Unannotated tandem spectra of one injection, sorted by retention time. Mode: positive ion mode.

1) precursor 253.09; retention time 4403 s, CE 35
[
104.89:40
128.97:97
130.00:152
130.99:91
150.92:416
151.98:679
153.02:999
154.01:54
166.94:96
169.14:42
199.33:41
211.93:55
213.30:57
226.97:197
237.04:78
239.08:120
240.06:439
]

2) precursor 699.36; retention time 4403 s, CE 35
[
537.34:999
538.34:156
]

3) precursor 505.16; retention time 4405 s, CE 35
[
184.01:263
185.07:82
253.02:85
407.29:46
487.32:999
]

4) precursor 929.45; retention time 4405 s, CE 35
[
305.12:106
424.15:106
461.18:100
519.22:71
523.40:166
535.24:115
545.51:147
593.20:135
615.27:65
656.12:238
669.15:535
670.05:101
676.09:72
698.10:113
703.48:407
710.13:244
726.54:217
729.47:114
740.51:108
747.49:127
753.18:163
765.77:184
766.67:310
767.60:176
785.53:175
821.69:134
830.65:147
831.63:272
871.63:147
884.29:369
896.12:266
911.18:999
]

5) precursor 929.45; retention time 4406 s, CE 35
[
448.25:132
454.96:107
521.53:106
558.65:116
585.42:131
596.19:97
605.39:111
686.38:115
703.59:379
704.66:164
711.63:138
723.35:42
749.59:47
750.40:330
765.37:187
766.92:390
767.78:572
769.05:179
825.64:126
852.27:70
854.23:47
893.73:179
911.82:999
912.47:367
]

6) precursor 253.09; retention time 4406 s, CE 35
[
128.91:79
129.98:145
130.96:88
151.04:532
151.99:702
152.90:999
154.01:112
187.02:41
196.96:42
198.53:41
199.22:60
226.09:64
227.16:160
237.16:107
239.93:357
]

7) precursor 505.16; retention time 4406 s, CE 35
[
184.01:346
185.01:104
249.06:48
253.10:334
254.13:270
263.18:145
486.33:74
487.33:999
488.42:320
]

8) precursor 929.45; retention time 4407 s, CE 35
[
323.47:193
370.20:193
373.35:257
389.31:52
500.91:92
633.43:75
677.03:317
685.37:114
699.67:41
703.31:382
703.95:154
713.38:297
721.05:198
725.52:114
731.21:87
733.53:81
737.48:58
739.40:490
741.35:233
765.40:75
767.54:999
800.12:121
811.78:194
830.77:369
840.53:103
870.22:92
892.49:268
893.80:87
895.41:70
901.52:64
910.57:165
911.27:340
912.57:340
]

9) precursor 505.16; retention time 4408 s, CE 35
[
184.03:255
185.08:97
253.08:283
254.08:281
473.56:49
486.57:43
487.28:999
488.37:300
]

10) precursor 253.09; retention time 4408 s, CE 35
[
105.79:101
129.05:55
129.97:69
150.92:377
151.91:974
152.97:999
156.09:43
167.94:115
182.98:73
198.40:79
199.25:54
226.23:64
227.12:160
237.18:100
239.02:93
240.00:328
]

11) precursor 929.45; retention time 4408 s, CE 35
[
322.07:213
336.51:215
442.20:117
515.63:164
517.24:215
534.27:73
607.31:100
612.32:62
623.26:212
626.28:176
652.23:152
677.30:415
678.20:105
678.92:57
685.72:134
702.54:161
703.60:379
704.70:390
752.29:45
758.24:112
759.49:138
767.00:308
768.09:999
768.80:408
781.32:123
800.54:270
816.66:116
842.66:119
859.36:62
865.36:101
867.07:259
871.77:106
893.46:493
897.37:95
912.60:106
]

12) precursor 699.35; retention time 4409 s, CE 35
[
537.35:999
538.34:173
]

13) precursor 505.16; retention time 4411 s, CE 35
[
184.03:325
185.01:97
253.00:596
254.12:603
487.29:999
488.35:193
]

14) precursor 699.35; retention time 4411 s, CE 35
[
537.34:999
538.39:160
]

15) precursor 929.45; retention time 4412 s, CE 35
[
334.82:429
363.36:144
424.15:158
439.25:243
497.49:182
554.46:346
555.21:220
574.16:417
634.13:323
663.32:236
673.27:726
685.20:497
686.63:844
703.59:862
704.79:477
741.24:475
767.54:722
768.72:706
769.50:999
772.98:392
775.74:361
839.56:83
851.99:73
866.61:140
869.94:95
871.47:496
885.78:279
894.69:468
911.43:130
912.67:520
918.90:628
]

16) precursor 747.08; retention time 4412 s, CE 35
[
263.35:74
277.18:49
365.38:57
367.54:86
373.03:43
421.26:52
422.79:100
458.21:45
494.06:58
521.41:58
537.34:82
565.04:57
566.48:121
574.66:49
583.45:198
584.42:999
585.48:160
589.43:61
618.60:47
619.21:140
623.19:159
630.50:160
631.35:59
635.48:51
638.62:84
648.40:61
657.29:52
661.50:113
679.47:56
686.84:75
693.59:128
700.74:96
728.24:366
729.33:229
730.41:56
737.80:150
]

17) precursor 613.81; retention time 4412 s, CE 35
[
253.03:105
254.21:66
271.42:45
307.14:51
315.09:109
316.08:70
323.25:59
326.46:54
344.15:156
351.02:64
355.22:67
360.97:366
363.67:58
379.28:51
406.29:172
417.32:138
425.24:83
428.46:55
451.17:99
474.78:100
481.08:46
487.28:227
497.44:73
515.38:62
532.65:49
539.16:74
553.69:73
554.46:100
567.35:134
569.36:284
581.20:154
582.29:106
586.11:116
595.28:999
596.32:276
597.29:75
]

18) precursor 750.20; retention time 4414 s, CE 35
[
219.18:93
264.33:139
281.18:108
283.26:80
321.52:98
335.44:80
352.89:117
385.22:91
442.20:146
454.10:214
471.40:163
497.85:145
524.45:91
530.86:100
534.36:122
537.26:97
588.74:229
605.67:92
609.48:120
616.42:111
621.46:95
622.97:110
624.01:205
625.59:86
633.63:97
635.56:354
651.54:354
652.27:191
675.54:240
687.52:95
689.27:91
705.01:272
713.22:194
715.70:88
731.37:999
732.39:499
]

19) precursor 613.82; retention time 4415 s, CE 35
[
195.06:280
253.02:218
254.00:185
281.21:167
341.89:220
342.99:191
343.99:318
357.05:157
361.10:798
362.01:283
367.40:158
371.18:182
377.70:164
380.00:165
386.47:170
430.09:212
465.47:384
474.32:360
487.08:931
493.01:240
515.20:357
521.66:204
529.05:190
529.66:147
554.95:275
562.16:247
565.59:156
567.83:301
577.49:646
581.18:177
585.35:408
595.06:936
596.03:999
599.13:177
600.21:340
605.07:164
]

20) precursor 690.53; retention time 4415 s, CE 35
[
236.85:145
291.14:121
326.55:291
352.39:189
387.21:112
416.25:160
438.30:156
444.45:129
454.63:128
471.32:333
490.77:302
494.70:309
527.29:152
528.42:279
529.58:399
534.81:130
543.13:387
559.85:157
583.29:113
592.48:571
599.99:513
609.39:303
616.30:294
617.95:207
623.97:132
627.17:125
628.25:237
631.55:148
644.50:226
646.60:606
654.41:318
655.34:176
657.81:148
672.29:999
674.11:369
681.41:182
]

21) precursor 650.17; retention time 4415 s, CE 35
[
398.05:124
523.99:999
]

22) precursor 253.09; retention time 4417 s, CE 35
[
129.08:90
130.08:111
141.06:48
142.09:53
148.99:45
151.01:999
151.98:899
152.89:44
167.10:47
170.12:57
180.13:107
186.28:42
198.14:91
212.14:78
225.12:48
226.16:224
239.04:436
240.01:41
]

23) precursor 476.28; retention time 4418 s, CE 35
[
335.22:999
]

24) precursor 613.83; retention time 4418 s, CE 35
[
253.22:180
289.21:205
293.27:118
317.07:109
342.44:117
345.18:144
353.08:130
355.10:135
357.38:96
361.01:763
362.12:176
367.22:92
369.15:124
378.75:113
379.39:84
405.13:85
441.35:103
445.56:140
453.20:94
484.25:253
486.99:151
487.99:269
532.87:129
544.67:93
551.25:131
553.57:268
567.32:339
568.31:328
581.53:117
586.96:145
587.94:90
590.08:129
595.27:999
596.14:962
597.20:102
613.43:272
]

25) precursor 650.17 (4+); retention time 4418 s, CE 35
[
398.01:129
524.03:999
]

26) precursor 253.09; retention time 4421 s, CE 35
[
128.86:41
129.91:61
130.90:45
150.88:999
151.97:693
152.86:113
167.96:58
179.01:50
180.02:46
198.06:96
225.96:172
238.01:45
239.03:217
253.11:164
]

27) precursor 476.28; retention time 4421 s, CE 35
[
335.29:999
458.19:46
]

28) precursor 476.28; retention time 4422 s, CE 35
[
335.36:624
336.26:999
459.21:48
]

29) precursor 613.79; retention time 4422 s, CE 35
[
253.15:436
260.48:103
277.25:165
289.19:184
316.00:97
337.27:147
344.06:496
347.15:96
361.04:645
365.40:333
367.31:147
369.39:191
371.10:147
392.09:134
393.33:135
410.05:144
425.16:93
440.38:107
451.00:163
465.07:230
473.51:144
483.35:102
487.40:246
489.96:89
515.59:288
539.28:129
551.27:105
556.39:106
566.11:141
567.42:183
577.25:236
581.46:342
586.21:163
595.25:999
596.37:297
597.67:98
]

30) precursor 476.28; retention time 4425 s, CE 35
[
335.24:999
458.18:41
]

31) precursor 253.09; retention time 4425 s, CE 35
[
128.91:100
129.79:117
151.02:871
151.94:999
170.14:44
179.99:61
186.23:57
198.18:41
225.90:181
239.07:297
253.05:198
]

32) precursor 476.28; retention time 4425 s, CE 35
[
335.26:596
336.20:999
459.28:47
]

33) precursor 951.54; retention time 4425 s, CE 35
[
335.35:442
476.10:999
789.07:42
890.35:58
921.43:41
]

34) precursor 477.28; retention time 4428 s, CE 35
[
335.26:507
336.23:999
]

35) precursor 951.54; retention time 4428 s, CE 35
[
335.22:411
476.15:999
]

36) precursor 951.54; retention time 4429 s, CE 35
[
335.30:414
336.31:198
476.11:999
477.29:357
789.66:54
821.64:110
889.36:45
891.49:44
916.63:58
]

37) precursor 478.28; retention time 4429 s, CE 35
[
335.29:314
336.26:495
337.21:999
460.23:88
]

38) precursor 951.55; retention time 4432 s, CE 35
[
335.32:453
476.15:999
]

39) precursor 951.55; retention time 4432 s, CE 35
[
335.29:490
336.28:66
457.98:44
476.09:999
477.14:174
790.54:43
]

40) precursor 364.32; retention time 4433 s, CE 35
[
305.24:999
]

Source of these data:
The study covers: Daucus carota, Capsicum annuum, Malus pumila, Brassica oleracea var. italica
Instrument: LTQ-FT (Thermo Fisher Scientific)
Run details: organism: Brassica oleracea var. italica; isolate: KDRI2022_SE62_KP002; tissue: stalk and floret
Study: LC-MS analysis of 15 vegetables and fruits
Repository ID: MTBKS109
